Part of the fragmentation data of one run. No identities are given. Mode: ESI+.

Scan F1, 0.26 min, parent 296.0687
strong (>30%): 104.111 86.102
medium (5-30%): 236.996 206.050 296.065 148.064 199.993 208.016 161.999 84.051
weak (<5%): 251.138 185.965

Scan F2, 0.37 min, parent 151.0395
strong (>30%): 86.998 105.008 128.024 123.019
medium (5-30%): 68.989 100.029 96.993 82.020 110.014 87.999 146.034 118.040 107.005 106.009

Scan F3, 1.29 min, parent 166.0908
strong (>30%): 84.964 103.058
medium (5-30%): 133.984 120.085 142.989 102.975 124.979 143.987 120.984 121.090 115.973

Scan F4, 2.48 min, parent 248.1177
strong (>30%): 248.117 230.106 215.083 217.099 202.076
medium (5-30%): 214.077 218.103 156.084 216.087 189.107 203.081 187.090 144.085 200.948

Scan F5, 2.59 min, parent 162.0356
strong (>30%): 116.053 144.049 89.044
medium (5-30%): 134.064 145.056 117.060 107.053 146.062 128.030 133.057 148.043 119.023 106.070 143.039

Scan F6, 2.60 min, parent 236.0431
strong (>30%): 162.059
medium (5-30%): 144.050 220.032 198.935 134.065 163.062 210.045 202.023 216.943 192.038 228.057 129.107 168.977
weak (<5%): 116.055

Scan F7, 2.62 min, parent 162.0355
strong (>30%): 116.054 144.049 134.064 89.044
medium (5-30%): 145.055 117.060 107.053 128.029 146.064 143.040 133.057 148.044 106.071 119.023

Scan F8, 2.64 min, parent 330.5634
strong (>30%): 162.059 282.031
medium (5-30%): 264.021 238.042 256.052 220.032 300.041 163.062 210.048 254.036 202.021 208.064 246.010 228.056

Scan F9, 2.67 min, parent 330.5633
strong (>30%): 162.059 282.031
medium (5-30%): 264.021 238.041 256.051 220.031 210.046 163.062 254.036 300.039 246.010 202.020 228.058 208.063

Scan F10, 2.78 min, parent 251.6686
strong (>30%): 234.955 86.102
medium (5-30%): 216.945 130.091 84.086 198.935 147.118 197.134 137.062 174.987 110.073 235.949 84.049 129.106

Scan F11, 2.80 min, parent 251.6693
strong (>30%): 234.955 86.101 130.092 84.086
medium (5-30%): 216.944 84.050 198.935 147.118 129.107 102.061 170.121 215.141 235.956 137.066

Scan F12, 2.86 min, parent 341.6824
strong (>30%): 110.076
medium (5-30%): 86.100 324.135 162.060 267.109 252.110 207.090 176.059 166.067 120.084 70.070 249.102 136.079 253.097

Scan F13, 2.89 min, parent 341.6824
strong (>30%): 110.076 86.102
medium (5-30%): 207.093 252.111 306.123 324.134 130.091 84.087 156.081 136.081 141.072 120.087 221.105 288.114

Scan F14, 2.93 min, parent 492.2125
strong (>30%): 230.080 202.086 184.076 86.101 185.059 201.126
medium (5-30%): 157.064 284.129 143.049 343.163 281.115 147.117 150.063 101.074

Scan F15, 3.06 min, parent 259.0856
strong (>30%): 234.955 259.087 214.064 232.075 188.085
medium (5-30%): 146.064 170.075 252.962 120.085 238.044 198.934 189.088 216.944 241.074

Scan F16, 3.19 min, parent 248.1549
strong (>30%): 225.094 155.122
medium (5-30%): 112.116 84.086 131.053 107.054 210.071 91.059 226.097 113.075 207.086 110.075 110.101 120.061

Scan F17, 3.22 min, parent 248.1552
strong (>30%): 225.094 155.121
medium (5-30%): 112.117 107.054 226.097 210.072 120.062 84.086 113.076 119.054 131.053 179.089 182.075 207.085

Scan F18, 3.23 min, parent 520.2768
strong (>30%): 279.136 214.158
medium (5-30%): 197.131 280.139 196.146 129.070 70.071 169.137 242.154 86.102 224.143 159.095 136.081 215.159

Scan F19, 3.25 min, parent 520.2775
strong (>30%): 279.136 214.157 197.132
medium (5-30%): 70.072 129.070 196.149 280.139 86.102 136.080 159.094 171.113 272.177 169.137 215.145

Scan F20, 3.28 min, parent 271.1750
strong (>30%): 107.053 155.122 112.116 150.072 191.073
medium (5-30%): 165.094 163.078 84.085 135.048 108.058 105.075 192.076 197.135 113.078

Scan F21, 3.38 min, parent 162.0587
strong (>30%): 162.058 116.054
medium (5-30%): 143.076 130.070 144.050 89.045 118.070 117.061 120.049 105.076 142.071
weak (<5%): 134.064 107.053 132.086

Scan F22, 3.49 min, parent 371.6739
strong (>30%): 110.076 217.137 153.070 245.131
medium (5-30%): 120.086 86.102 70.072 84.050 132.106 111.060 197.132 246.134 142.038 215.142

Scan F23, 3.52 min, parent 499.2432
strong (>30%): 236.131 110.075
medium (5-30%): 137.064 86.102 159.096 235.148 307.205 102.060 132.106 195.092 306.219 170.064 251.151 437.232

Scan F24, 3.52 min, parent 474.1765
strong (>30%): 474.177 206.121
medium (5-30%): 472.283 455.257 236.131 250.148
weak (<5%): 137.065 472.151 187.148 277.196 456.260 324.230 86.102 107.053

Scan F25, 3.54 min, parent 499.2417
strong (>30%): 236.132 110.076 137.064
medium (5-30%): 307.206 86.101 102.060 132.105 235.149 159.095 243.135 197.132 497.248 496.299 497.302

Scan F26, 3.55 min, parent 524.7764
strong (>30%): 129.106 120.085 197.132 435.270 86.101 175.122
medium (5-30%): 214.158 72.087 102.060 233.167 201.128 166.089 288.206 230.082

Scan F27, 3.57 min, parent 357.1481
strong (>30%): 357.148
medium (5-30%): 289.166 227.082 120.086 159.096 110.074 86.102 147.117 283.081 130.070 105.079 119.053 170.064 119.088

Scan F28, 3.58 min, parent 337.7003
strong (>30%): 120.084
medium (5-30%): 177.107 86.102 274.122 187.089 84.088 130.069 132.086 254.111 130.091 143.120 110.075 149.077 136.079

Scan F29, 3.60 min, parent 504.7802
strong (>30%): 229.158 236.132 279.135 502.293 120.085 86.101 485.267 110.075
medium (5-30%): 137.064 70.072 252.113 486.270 318.681 249.126

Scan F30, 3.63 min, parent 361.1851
strong (>30%): 289.165 361.186
medium (5-30%): 290.166
weak (<5%): 120.084 231.122 110.077 84.087 338.912

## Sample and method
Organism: Mus musculus
Acquired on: impact
Preparation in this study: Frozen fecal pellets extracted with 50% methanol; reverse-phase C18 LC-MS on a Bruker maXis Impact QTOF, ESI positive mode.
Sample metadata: infection phase: post; material: feces; treatment: uninfected control; method: LC-MS C18 positive ESI, maXis Impact; latitude and longitude as deposited: 32.84 N, 117.26 W; time: day 10 post-infection; health: healthy; extract: 50% methanol
